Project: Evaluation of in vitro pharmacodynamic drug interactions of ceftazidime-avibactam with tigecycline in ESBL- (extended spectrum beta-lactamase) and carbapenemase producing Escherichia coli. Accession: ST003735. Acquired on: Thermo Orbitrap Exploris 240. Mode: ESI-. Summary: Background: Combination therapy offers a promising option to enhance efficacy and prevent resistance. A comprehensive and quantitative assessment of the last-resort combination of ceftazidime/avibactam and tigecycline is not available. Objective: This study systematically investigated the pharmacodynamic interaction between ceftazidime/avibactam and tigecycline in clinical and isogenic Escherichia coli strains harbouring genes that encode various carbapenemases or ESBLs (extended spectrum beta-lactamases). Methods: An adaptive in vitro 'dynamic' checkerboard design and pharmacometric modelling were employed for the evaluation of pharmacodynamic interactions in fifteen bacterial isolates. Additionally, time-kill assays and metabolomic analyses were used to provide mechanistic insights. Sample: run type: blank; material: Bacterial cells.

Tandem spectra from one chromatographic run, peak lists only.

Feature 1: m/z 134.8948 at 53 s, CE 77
99.926:13.3
134.895:100.0

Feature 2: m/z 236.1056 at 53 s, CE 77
128.977:9.2
177.093:57.9
192.116:65.7
218.095:20.6
236.105:100.0

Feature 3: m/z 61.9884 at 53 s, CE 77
45.994:6.2
61.988:100.0

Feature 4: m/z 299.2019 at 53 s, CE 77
61.006:22.9
146.104:19.3
164.847:17.5
248.091:20.3
257.278:20.8
299.203:100.0

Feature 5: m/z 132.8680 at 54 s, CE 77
62.977:1.6
115.004:4.2
132.868:100.0

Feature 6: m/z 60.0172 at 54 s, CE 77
60.017:100.0

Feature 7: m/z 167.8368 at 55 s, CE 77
132.868:100.0
167.835:18.6

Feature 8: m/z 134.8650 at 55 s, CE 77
67.940:1.8
99.926:18.0
134.866:100.0

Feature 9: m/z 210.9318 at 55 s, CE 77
48.759:98.0
51.739:84.5
57.526:100.0
65.051:95.9
66.533:88.0
69.263:89.1
72.057:89.4

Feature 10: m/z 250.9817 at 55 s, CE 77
82.145:84.0
102.449:89.9
158.048:100.0

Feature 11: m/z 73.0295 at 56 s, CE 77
73.030:100.0

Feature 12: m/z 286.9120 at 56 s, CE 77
76.281:11.4
111.185:12.2
131.283:14.2
154.948:15.8
186.518:12.1
214.915:39.8
232.926:100.0
279.649:11.8

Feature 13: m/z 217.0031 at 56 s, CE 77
59.014:100.0
66.845:10.3
129.780:9.5
174.993:32.2

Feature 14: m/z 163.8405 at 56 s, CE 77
43.627:18.2
60.806:17.5
64.127:19.9
69.339:20.4
84.316:18.6
102.464:19.7
106.953:18.9
163.841:100.0

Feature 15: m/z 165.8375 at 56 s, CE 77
57.006:23.2
79.958:41.8
165.837:100.0

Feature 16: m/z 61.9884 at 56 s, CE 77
45.994:6.2
61.988:100.0

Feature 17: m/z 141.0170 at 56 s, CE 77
59.014:100.0

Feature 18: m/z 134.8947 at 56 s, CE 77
80.965:2.4
99.925:9.7
134.895:100.0

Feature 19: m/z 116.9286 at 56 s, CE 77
40.671:3.0
99.926:38.2
116.929:100.0

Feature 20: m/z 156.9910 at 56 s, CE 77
59.014:100.0
90.043:13.4

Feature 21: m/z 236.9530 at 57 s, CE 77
75.041:9.9
81.003:12.4
97.078:9.4
99.926:33.1
116.929:100.0
193.125:9.5
194.983:13.3

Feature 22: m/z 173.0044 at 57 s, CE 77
41.685:4.9
64.100:4.9
76.970:25.8
105.516:5.5
154.948:100.0

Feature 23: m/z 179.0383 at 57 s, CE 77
51.192:90.9
53.631:97.2
95.493:100.0
121.508:87.5
146.054:81.4

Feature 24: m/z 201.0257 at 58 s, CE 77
59.014:100.0
153.206:4.5
157.036:8.3
201.025:6.5

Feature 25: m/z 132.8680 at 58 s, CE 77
78.028:2.4
115.004:4.1
132.868:100.0

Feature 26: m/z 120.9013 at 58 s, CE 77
51.992:33.1
120.902:100.0

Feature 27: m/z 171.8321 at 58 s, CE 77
44.598:13.7
45.064:14.6
50.328:13.1
57.106:13.7
62.606:13.8
70.548:13.2
72.186:14.5
99.443:17.3
113.461:16.1
129.638:14.4
133.336:15.0
134.866:100.0
136.863:97.9

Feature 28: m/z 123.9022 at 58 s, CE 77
41.513:6.7
43.719:7.5
123.902:100.0

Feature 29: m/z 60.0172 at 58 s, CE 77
60.017:100.0

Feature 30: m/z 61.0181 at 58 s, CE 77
61.018:100.0
